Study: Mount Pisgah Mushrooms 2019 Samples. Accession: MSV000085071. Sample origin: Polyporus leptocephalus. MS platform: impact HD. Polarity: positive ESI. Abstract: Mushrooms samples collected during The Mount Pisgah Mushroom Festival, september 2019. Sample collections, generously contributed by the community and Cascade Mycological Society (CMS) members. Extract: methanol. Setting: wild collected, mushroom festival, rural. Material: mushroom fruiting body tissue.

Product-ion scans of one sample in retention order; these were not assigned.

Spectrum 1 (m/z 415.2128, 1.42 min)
70.0344   28
86.0685   50
102.0280   24
116.0460   100
143.0969   25
171.0934   64
187.0507   25
213.1063   36
227.0888   58
300.1436   30

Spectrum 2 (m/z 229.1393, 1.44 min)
70.0343   36
84.0524   9
86.0680   56
91.0281   7
110.0456   14
116.0450   100
127.0078   18
132.0561   8
156.0559   8
159.0694   8

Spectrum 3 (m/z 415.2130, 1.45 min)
70.0349   25
86.0681   47
102.0292   28
116.0460   100
129.0787   21
155.0598   23
171.0930   76
213.1058   29
215.1218   17
227.0872   52

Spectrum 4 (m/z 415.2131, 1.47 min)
70.0348   19
86.0685   41
102.0284   34
116.0459   100
155.0607   22
171.0936   68
187.0517   18
213.1074   27
227.0868   51
300.1445   20

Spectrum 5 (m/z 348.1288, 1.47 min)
86.0682   20
91.0264   22
119.0244   28
126.0003   37
127.0083   20
183.0746   15
185.0796   100
217.0620   15
245.0602   78
304.1369   27

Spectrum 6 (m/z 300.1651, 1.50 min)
70.0344   9
86.0678   14
127.0086   100
128.0110   5
129.0050   4
129.0781   5
136.0385   9
197.0933   46
198.0953   6
256.1699   10

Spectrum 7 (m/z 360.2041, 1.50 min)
84.0524   13
86.0683   76
116.0457   15
120.0560   100
121.0600   12
129.0781   15
180.0820   35
199.1632   32
200.1108   33
247.1130   17

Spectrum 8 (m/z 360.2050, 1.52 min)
84.0150   16
86.0680   100
110.0471   18
120.0570   92
129.0794   28
180.0824   24
199.1622   46
200.1094   48
215.1236   16
247.1165   30

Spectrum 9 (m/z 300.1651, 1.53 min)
86.0680   26
110.0450   11
116.0462   21
127.0089   92
129.0785   14
136.0419   12
157.1131   11
197.0934   100
229.1401   10
256.1706   44

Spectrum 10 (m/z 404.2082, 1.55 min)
70.0339   11
86.0681   17
129.0777   18
144.0575   11
171.0926   11
175.0991   33
288.1922   19
291.1180   100
292.1214   14
404.2069   39

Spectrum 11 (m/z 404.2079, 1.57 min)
72.0497   12
86.0683   13
129.0788   17
175.0997   41
238.0675   11
244.1050   13
288.1921   24
291.1184   100
345.1577   14
404.2068   40

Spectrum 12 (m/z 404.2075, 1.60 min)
70.0350   12
86.0681   22
129.0788   15
171.0922   12
175.0995   38
288.1895   20
291.1188   100
292.1221   16
345.1568   15
404.2065   44

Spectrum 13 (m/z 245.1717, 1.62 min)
69.0400   8
70.0350   8
84.0527   11
86.0676   100
87.0713   8
91.0259   5
105.0427   5
129.0790   12
132.0791   8
147.0586   7

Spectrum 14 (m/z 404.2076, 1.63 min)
70.0350   11
86.0683   10
129.0786   30
134.0221   15
171.0950   12
175.1001   33
288.1890   19
291.1183   100
292.1219   16
404.2070   42

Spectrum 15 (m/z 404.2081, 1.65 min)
86.0693   23
110.0458   11
129.0785   28
134.0222   13
171.0923   15
175.0997   29
238.0685   11
288.1924   15
291.1193   100
404.2066   33

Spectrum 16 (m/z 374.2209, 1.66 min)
84.0529   23
86.0682   100
116.0455   19
129.0784   30
130.0264   29
136.0531   22
147.0544   18
148.0373   21
170.0410   23
199.1626   63

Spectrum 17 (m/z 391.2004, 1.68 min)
86.0678   7
116.0459   10
120.0558   11
164.0873   12
212.1107   22
230.1233   100
231.1277   15
248.1356   8
307.1541   32
355.1771   29

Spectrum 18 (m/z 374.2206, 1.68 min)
84.0516   23
86.0685   100
129.0789   23
130.0274   24
136.0526   16
148.0391   24
199.1634   31
202.0908   16
261.1317   24
313.1101   16

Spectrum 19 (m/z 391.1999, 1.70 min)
86.0679   8
116.0451   9
120.0574   9
129.0792   8
164.0868   11
212.1109   15
230.1236   100
231.1272   10
307.1530   29
355.1765   28

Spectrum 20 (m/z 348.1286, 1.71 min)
86.0673   14
91.0266   16
119.0246   23
125.9998   49
127.0091   20
144.0592   17
183.0745   14
185.0797   100
245.0595   83
304.1359   24

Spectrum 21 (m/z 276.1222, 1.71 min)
118.0416   13
130.0418   7
132.0574   8
144.0582   14
146.0381   64
147.0415   8
159.0714   11
170.0401   10
188.0520   100
189.0570   9

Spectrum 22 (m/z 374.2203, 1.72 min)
84.0522   22
86.0681   100
116.0455   24
129.0787   53
130.0260   33
136.0535   54
148.0390   30
199.1623   49
202.0918   21
261.1304   35

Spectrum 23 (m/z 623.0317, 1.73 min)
331.9447   13
393.9633   20
413.9698   16
415.9659   14
455.9817   20
475.9886   21
477.9849   38
540.0034   97
558.0147   32
623.0314   100

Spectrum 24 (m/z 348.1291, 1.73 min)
91.0265   24
119.0245   34
126.0011   45
127.0080   16
170.0418   16
183.0714   17
185.0789   100
217.0629   16
245.0591   96
304.1369   17

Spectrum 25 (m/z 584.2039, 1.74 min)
147.0367   30
149.0528   10
177.0129   15
231.0274   22
325.0898   100
326.0905   13
436.1279   9
437.1458   13
454.1364   15
566.1948   10

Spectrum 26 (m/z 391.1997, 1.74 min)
86.0686   13
116.0453   13
120.0562   17
159.0706   9
164.0865   13
212.1110   17
230.1236   100
231.1284   14
307.1536   36
355.1776   27

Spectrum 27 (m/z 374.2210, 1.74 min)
84.0524   25
86.0678   100
116.0462   24
129.0779   46
136.0530   46
148.0397   19
199.1637   69
229.1397   19
261.1293   26
313.1153   18

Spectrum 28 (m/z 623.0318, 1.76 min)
331.9442   10
393.9632   21
413.9710   13
415.9659   14
455.9836   18
475.9891   22
477.9849   37
540.0040   95
558.0136   31
623.0312   100

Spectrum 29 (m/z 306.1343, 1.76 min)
86.0678   7
118.0404   7
130.0415   10
132.0589   7
144.0587   12
146.0382   48
159.0714   10
188.0524   100
189.0560   10
205.0785   11

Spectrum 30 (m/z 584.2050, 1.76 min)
147.0371   33
149.0516   13
177.0142   16
231.0282   32
325.0901   100
326.0925   15
436.1236   10
437.1448   14
454.1371   24
566.1921   16

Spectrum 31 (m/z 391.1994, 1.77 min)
86.0686   15
116.0463   15
120.0566   19
129.0768   13
164.0870   14
212.1105   19
230.1232   100
231.1271   12
307.1534   32
355.1783   30

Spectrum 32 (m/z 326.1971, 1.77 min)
70.0342   34
116.0468   10
127.0077   11
129.0795   9
132.0578   24
136.0532   10
183.1308   10
229.1392   100
230.1434   12
326.1990   19

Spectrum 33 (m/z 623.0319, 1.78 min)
393.9640   20
413.9718   15
415.9661   13
455.9830   18
475.9907   19
477.9851   39
540.0034   89
541.0043   10
558.0143   29
623.0314   100

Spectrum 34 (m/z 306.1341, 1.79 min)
118.0405   6
130.0422   8
132.0572   7
144.0592   14
146.0385   35
147.0421   5
159.0704   15
188.0525   100
189.0554   8
205.0802   9

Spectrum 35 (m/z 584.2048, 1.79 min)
147.0367   30
149.0526   17
177.0126   16
231.0293   29
325.0893   100
326.0930   17
379.1017   11
437.1422   15
454.1367   24
566.1897   12

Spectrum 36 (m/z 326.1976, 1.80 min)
70.0346   37
84.0516   8
86.0676   8
110.0451   10
126.0318   8
129.0780   13
132.0585   11
183.1302   9
229.1396   100
326.1971   15

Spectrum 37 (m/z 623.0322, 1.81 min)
331.9437   14
393.9632   21
413.9718   13
415.9677   14
455.9839   19
475.9893   21
477.9853   35
540.0043   89
558.0153   36
623.0316   100

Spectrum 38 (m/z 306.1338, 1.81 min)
86.0673   6
130.0415   9
132.0584   7
144.0583   12
146.0388   36
159.0709   12
170.0407   8
188.0520   100
189.0559   11
205.0798   11

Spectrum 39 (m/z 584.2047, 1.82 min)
147.0369   30
149.0519   11
177.0133   14
231.0282   29
325.0897   100
326.0928   14
379.1039   10
437.1451   11
454.1376   26
566.1952   11

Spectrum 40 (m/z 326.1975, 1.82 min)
70.0350   29
86.0680   11
98.0326   13
110.0438   7
120.0575   11
132.0565   9
183.1308   9
229.1391   100
230.1425   13
326.1964   12

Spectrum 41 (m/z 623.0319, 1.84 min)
331.9435   11
393.9642   20
413.9700   16
415.9681   11
455.9839   15
475.9895   22
477.9850   37
540.0034   90
558.0138   28
623.0310   100

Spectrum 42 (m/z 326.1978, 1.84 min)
70.0345   31
86.0693   10
98.0339   5
110.0449   7
116.0454   10
120.0560   5
132.0583   13
213.1065   4
229.1390   100
326.1964   11

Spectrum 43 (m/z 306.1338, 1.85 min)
86.0675   12
130.0428   6
132.0578   10
144.0580   10
146.0377   36
159.0706   9
184.0767   7
188.0522   100
189.0538   12
205.0788   7

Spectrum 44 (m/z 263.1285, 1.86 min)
86.0675   20
103.0277   10
104.0263   16
110.0448   13
116.0451   13
120.0571   64
129.0784   14
142.0425   23
170.0404   100
188.0529   21

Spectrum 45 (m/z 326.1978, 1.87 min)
70.0352   38
86.0679   10
98.0321   9
110.0454   8
120.0548   10
132.0571   14
183.1303   12
187.1267   9
229.1394   100
326.1955   13

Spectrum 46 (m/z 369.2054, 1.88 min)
70.0351   6
127.0629   29
129.0789   7
155.0601   49
178.0531   100
179.0553   9
206.0507   8
238.0790   40
239.0792   4
254.1350   6

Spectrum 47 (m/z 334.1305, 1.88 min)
130.0419   26
132.0569   16
146.0379   22
159.0705   24
170.0410   13
188.0519   100
189.0565   8
205.0800   13
225.0879   9
270.1122   19

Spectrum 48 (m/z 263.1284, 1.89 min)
84.0525   18
86.0680   20
103.0278   23
104.0266   18
110.0460   15
120.0560   89
129.0791   19
142.0429   15
170.0405   100
188.0524   28

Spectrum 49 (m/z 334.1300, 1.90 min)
84.0148   11
130.0417   24
132.0563   14
146.0381   28
159.0715   13
170.0415   10
187.0670   7
188.0522   100
205.0805   9
270.1109   13

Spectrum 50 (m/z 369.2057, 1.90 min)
70.0349   7
116.0461   4
127.0629   30
129.0788   8
155.0606   46
178.0531   100
179.0562   7
206.0497   7
238.0786   38
239.0814   6

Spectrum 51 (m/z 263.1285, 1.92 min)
70.0350   13
72.0509   16
84.0516   12
104.0277   18
116.0448   17
120.0562   100
142.0445   9
170.0402   61
188.0516   11
215.1222   9

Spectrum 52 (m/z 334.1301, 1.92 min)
84.0163   10
130.0415   21
132.0575   13
144.0576   9
146.0378   31
159.0701   20
170.0401   11
188.0521   100
189.0551   12
270.1107   13

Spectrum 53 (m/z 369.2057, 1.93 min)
70.0342   6
116.0460   5
127.0630   33
129.0783   8
155.0602   46
156.0619   5
178.0529   100
179.0561   10
206.0504   7
238.0782   40

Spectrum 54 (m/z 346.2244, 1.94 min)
72.0510   20
84.0526   17
86.0679   100
116.0454   28
120.0552   34
129.0798   26
171.0926   17
199.1626   47
201.1062   17
227.0969   17

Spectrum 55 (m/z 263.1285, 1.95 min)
70.0345   9
72.0507   22
86.0676   14
103.0284   12
104.0277   13
116.0446   15
120.0565   100
166.0659   6
170.0399   29
188.0518   10

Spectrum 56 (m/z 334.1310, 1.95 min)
84.0154   9
130.0417   20
132.0576   12
146.0381   27
159.0707   20
170.0388   8
188.0523   100
189.0545   9
205.0794   10
270.1111   15

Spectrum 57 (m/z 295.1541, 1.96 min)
70.0347   3
84.0527   2
86.0678   4
91.0266   20
119.0248   20
129.0789   4
136.0526   100
137.0559   5
161.0880   3
295.1538   3

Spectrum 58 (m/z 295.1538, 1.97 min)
84.0524   5
86.0671   3
91.0265   21
118.0402   4
119.0246   21
120.0554   3
129.0787   3
136.0528   100
137.0545   7
295.1543   4

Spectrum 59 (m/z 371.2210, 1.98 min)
70.0352   7
127.0626   33
129.0792   11
155.0603   37
178.0531   100
179.0552   7
206.0508   6
215.1222   4
238.0786   35
239.0814   6

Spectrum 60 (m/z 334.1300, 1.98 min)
120.0567   22
129.0786   13
130.0417   29
132.0570   14
146.0380   37
159.0702   20
170.0400   18
187.1263   13
188.0520   100
270.1117   15

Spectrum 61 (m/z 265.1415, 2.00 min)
70.0349   3
72.0505   37
86.0684   6
103.0272   10
104.0268   5
116.0454   12
120.0564   100
121.0603   8
129.0774   2
166.0666   13

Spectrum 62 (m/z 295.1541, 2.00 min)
84.0517   3
91.0267   17
110.0457   3
119.0243   23
120.0289   2
120.0573   4
129.0795   3
136.0526   100
137.0563   10
295.1542   2

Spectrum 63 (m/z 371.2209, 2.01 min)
70.0340   5
116.0453   3
127.0627   25
129.0789   7
155.0604   28
178.0532   100
179.0560   10
206.0500   6
238.0780   36
239.0808   7

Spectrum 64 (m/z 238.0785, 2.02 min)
70.0347   7
84.0524   11
110.0450   7
120.0575   9
129.0785   7
135.0075   22
137.0854   6
153.0200   10
161.0266   18
178.0532   100

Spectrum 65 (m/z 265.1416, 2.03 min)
70.0343   4
72.0507   31
73.0536   2
103.0281   11
104.0289   3
116.0459   10
120.0561   100
121.0596   7
131.0272   3
166.0660   13

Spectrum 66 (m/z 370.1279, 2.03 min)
70.0341   4
127.0630   19
129.0778   4
155.0605   26
178.0533   100
179.0567   8
206.0500   7
238.0788   47
239.0807   4
269.1190   6

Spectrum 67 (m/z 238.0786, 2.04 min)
84.0509   12
86.0660   10
120.0556   15
129.0806   12
135.0062   22
153.0177   13
161.0261   28
178.0533   100
179.0378   16
179.0556   11

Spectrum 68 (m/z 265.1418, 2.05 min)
70.0347   3
72.0507   30
86.0682   3
103.0281   10
116.0455   13
120.0564   100
121.0599   6
166.0660   11

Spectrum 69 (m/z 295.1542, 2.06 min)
84.0518   2
86.0677   3
91.0264   16
110.0458   3
119.0248   25
136.0528   100
137.0561   6

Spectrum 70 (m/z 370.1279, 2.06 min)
70.0347   7
127.0629   27
155.0605   27
178.0531   100
179.0556   8
206.0492   9
215.1219   6
238.0788   42
251.1081   8
269.1182   19

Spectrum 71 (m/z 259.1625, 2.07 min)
84.0521   20
98.0332   35
110.0456   9
116.0454   15
120.0570   43
125.0718   19
128.0582   19
146.0717   19
154.1017   100
200.1105   75

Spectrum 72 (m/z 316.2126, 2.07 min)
70.0347   16
72.0512   54
86.0679   68
110.0469   12
116.0454   47
129.0779   17
171.1293   78
173.1091   100
199.1617   13
217.1390   16

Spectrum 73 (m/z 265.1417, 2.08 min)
70.0350   4
72.0507   35
103.0281   9
116.0459   12
120.0565   100
121.0593   9
166.0664   12

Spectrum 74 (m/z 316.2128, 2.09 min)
72.0501   61
84.0514   13
86.0680   88
110.0461   24
116.0451   35
128.0843   20
129.0791   23
171.1300   100
173.1094   82
217.1391   30

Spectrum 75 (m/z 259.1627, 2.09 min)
84.0520   11
86.0316   12
98.0327   41
116.0471   13
120.0563   47
125.0718   25
128.0587   19
146.0695   21
154.1013   100
200.1107   74

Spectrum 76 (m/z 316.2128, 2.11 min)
70.0349   13
72.0508   72
86.0676   92
110.0456   28
116.0455   23
128.0833   13
129.0800   20
171.1295   100
173.1092   53
199.1637   30

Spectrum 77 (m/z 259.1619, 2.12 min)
84.0528   9
86.0327   11
86.0682   10
98.0332   31
120.0562   41
125.0724   24
128.0582   23
146.0706   17
154.1016   100
200.1112   65

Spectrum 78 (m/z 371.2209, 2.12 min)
86.0686   15
116.0453   17
127.0627   52
155.0607   100
215.1229   57
238.0783   15
251.1080   19
269.1201   62
272.1483   22
328.1950   16

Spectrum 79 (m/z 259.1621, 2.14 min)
84.0524   10
86.0686   10
98.0330   44
116.0458   18
120.0561   49
125.0722   34
128.0585   17
146.0702   20
154.1014   100
200.1108   82

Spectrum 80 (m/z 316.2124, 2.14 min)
70.0345   13
72.0500   36
86.0678   100
110.0468   16
116.0460   34
129.0788   20
171.1295   30
173.1086   45
199.1636   27
217.1369   13

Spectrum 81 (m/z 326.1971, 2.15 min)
70.0348   61
84.0523   19
86.0685   100
110.0456   25
116.0454   67
120.0557   39
129.0784   17
183.1305   55
185.1452   41
229.1395   75

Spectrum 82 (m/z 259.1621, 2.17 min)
70.0348   20
98.0331   39
103.0285   14
116.0446   22
120.0567   100
125.0724   34
128.0579   21
146.0704   22
154.1022   97
200.1104   83

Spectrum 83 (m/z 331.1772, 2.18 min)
86.0678   40
110.0459   100
116.0458   51
120.0563   94
123.0549   39
129.0785   30
187.1263   44
253.1119   21
329.0997   24
329.1835   69

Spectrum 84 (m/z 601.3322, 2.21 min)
116.0461   15
126.0308   24
195.0954   41
213.1067   66
310.1657   80
311.1694   17
407.2229   100
408.2263   20
504.2776   29
601.3318   45

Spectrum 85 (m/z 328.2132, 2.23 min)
70.0350   33
86.0680   100
110.0458   64
116.0455   92
120.0564   89
129.0780   23
156.0565   16
183.1297   18
185.1463   53
187.1260   16

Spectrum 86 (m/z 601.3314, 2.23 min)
126.0308   20
195.0948   33
213.1068   70
310.1660   78
311.1679   14
313.1511   17
407.2230   100
408.2253   28
504.2768   29
601.3336   50

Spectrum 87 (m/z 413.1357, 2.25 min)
86.0681   4
116.0461   7
120.0411   4
136.0391   100
137.0413   8
162.0207   72
163.0238   6
213.1070   6
229.1025   4
281.0869   33

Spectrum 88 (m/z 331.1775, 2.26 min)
70.0344   14
86.0683   23
110.0455   39
116.0461   25
120.0563   100
129.0787   12
136.0530   13
173.1090   19
235.1039   11
329.1845   26

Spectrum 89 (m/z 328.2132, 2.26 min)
70.0345   16
86.0681   33
103.0284   14
110.0457   45
116.0459   45
120.0566   100
136.0529   15
156.0561   16
183.1304   12
185.1460   32

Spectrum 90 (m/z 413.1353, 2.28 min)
70.0348   8
86.0683   8
110.0458   10
116.0458   14
129.0792   9
136.0391   100
162.0206   72
213.1073   18
229.1391   9
281.0872   26

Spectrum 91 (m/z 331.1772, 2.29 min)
86.0684   10
110.0454   19
116.0460   11
120.0563   100
121.0599   9
129.0784   8
136.0535   9
165.0345   10
173.1089   11
329.1841   19

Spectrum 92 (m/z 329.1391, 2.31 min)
70.0346   27
72.0506   17
84.0529   20
86.0680   56
110.0455   51
116.0459   32
120.0563   100
129.0785   26
173.1089   29
185.1455   18

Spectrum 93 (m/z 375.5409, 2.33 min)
86.0682   38
129.0787   100
141.0793   52
169.0776   57
201.1058   55
204.1184   53
226.1390   57
270.1237   47
298.1292   42
329.1973   38

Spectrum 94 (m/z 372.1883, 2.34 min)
110.0459   33
127.0085   76
129.0792   31
145.0216   21
251.1075   69
269.1192   100
270.1234   17
324.1820   49
328.1953   46
370.1887   24

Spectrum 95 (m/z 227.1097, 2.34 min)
70.0347   18
84.0525   24
105.0198   16
120.0564   30
122.0720   37
124.0148   17
147.0683   18
181.0772   20
195.0096   16
227.1099   100

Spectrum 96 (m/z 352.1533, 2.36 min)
86.0317   24
101.0331   8
114.0300   19
131.0581   30
136.0391   100
149.0707   6
178.0535   8
202.0913   17
220.1030   76
221.1064   7

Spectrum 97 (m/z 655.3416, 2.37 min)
171.0928   33
199.0912   37
213.1063   47
228.1198   70
230.0985   39
295.1290   80
313.1409   98
366.1550   82
428.2080   100
452.2432   33

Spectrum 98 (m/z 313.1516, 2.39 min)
70.0341   5
84.0519   6
86.0671   6
110.0460   9
120.0563   5
129.0790   12
213.0268   6
295.1404   26
311.1360   5
313.1521   100

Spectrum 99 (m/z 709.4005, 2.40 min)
86.0317   25
114.0298   18
131.0583   77
249.1305   29
361.2004   48
379.2114   21
461.2563   26
479.2675   44
609.3453   30
709.3992   100

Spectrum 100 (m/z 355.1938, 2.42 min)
70.0344   27
86.0318   36
86.0683   74
101.0337   24
110.0459   36
114.0300   33
116.0454   91
129.0785   67
131.0580   100
149.0700   26

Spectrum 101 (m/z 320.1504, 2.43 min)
70.0348   72
86.0680   12
110.0458   12
120.0562   21
127.0628   100
129.0783   8
155.0607   25
166.0665   6
173.1082   6
263.1254   31

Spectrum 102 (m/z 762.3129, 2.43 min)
129.0782   5
213.1073   13
486.1740   22
512.1740   7
514.1697   100
515.1721   27
516.1713   6
532.1813   10
744.3010   8
762.3121   42

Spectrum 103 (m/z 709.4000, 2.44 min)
86.0322   16
131.0583   57
213.1079   33
249.1313   21
361.1997   39
379.2122   18
461.2566   23
479.2667   34
609.3453   28
709.3986   100

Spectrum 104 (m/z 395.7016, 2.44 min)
70.0343   37
86.0682   69
110.0460   62
116.0458   49
120.0562   56
141.0802   28
197.1107   45
213.1070   77
215.1223   100
253.1155   27

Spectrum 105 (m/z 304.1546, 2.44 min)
72.0505   8
130.0416   5
132.0574   12
144.0588   14
146.0381   36
159.0709   29
170.0405   8
188.0522   100
189.0555   9
205.0804   9

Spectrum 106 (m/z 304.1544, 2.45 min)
72.0504   10
130.0416   8
132.0574   16
144.0586   19
146.0383   39
159.0710   37
170.0405   11
188.0522   100
189.0559   10
205.0801   9

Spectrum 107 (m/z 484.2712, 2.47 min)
70.0350   43
86.0681   92
110.0451   57
116.0459   100
129.0789   75
143.0954   42
156.0564   43
171.0937   45
199.0913   44
213.1064   87

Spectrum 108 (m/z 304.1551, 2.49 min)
72.0506   22
86.0680   23
130.0416   19
132.0578   49
132.0784   21
144.0587   39
146.0379   37
159.0711   100
170.0402   27
188.0521   94

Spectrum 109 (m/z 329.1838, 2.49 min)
70.0346   12
86.0679   14
116.0455   14
119.0244   16
120.0563   10
136.0529   83
164.0730   38
229.1389   14
327.1682   10
329.1841   100

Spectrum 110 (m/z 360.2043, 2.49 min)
84.0155   24
86.0682   100
116.0467   25
129.0781   30
131.0581   38
170.0406   23
183.0947   48
215.1231   25
229.1024   50
243.1217   25

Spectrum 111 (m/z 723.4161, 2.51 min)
116.0462   22
131.0582   52
213.1067   30
263.1277   20
310.1648   18
361.2009   31
475.2717   19
493.2849   20
705.4026   20
723.4152   100

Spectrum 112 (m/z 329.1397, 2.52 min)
70.0347   7
86.0682   11
91.0263   12
116.0457   9
119.0249   17
120.0563   12
136.0529   100
169.1137   9
170.0614   7
229.1390   8

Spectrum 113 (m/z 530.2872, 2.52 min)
70.0346   16
86.0682   23
127.0084   24
155.0606   25
185.0797   69
186.0863   15
302.1234   100
316.1405   15
486.2962   58
487.2987   19

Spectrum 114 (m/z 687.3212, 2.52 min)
86.0684   58
116.0458   100
183.1306   95
185.1462   65
213.1077   95
213.1432   59
215.1230   60
326.1614   61
397.2387   69
473.2189   69

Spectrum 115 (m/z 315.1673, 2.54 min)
84.0522   22
86.0683   9
110.0464   16
120.0557   6
129.0783   14
130.0621   7
172.1133   17
313.1514   78
313.1877   32
315.1675   100

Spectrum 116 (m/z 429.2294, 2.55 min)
72.0506   29
86.0681   47
116.0456   100
129.0788   31
159.0714   60
171.0933   43
187.0894   58
199.0895   36
215.0864   73
225.0938   70

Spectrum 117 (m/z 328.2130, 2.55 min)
70.0345   37
86.0681   17
116.0457   14
136.0528   23
169.1135   88
183.1309   18
197.1105   23
215.1225   100
229.1392   23
231.1553   11

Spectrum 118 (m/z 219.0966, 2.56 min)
117.0328   8
130.0418   10
132.0576   31
142.0429   13
143.0506   22
144.0223   9
145.0301   17
159.0711   19
160.0551   100
170.0403   14
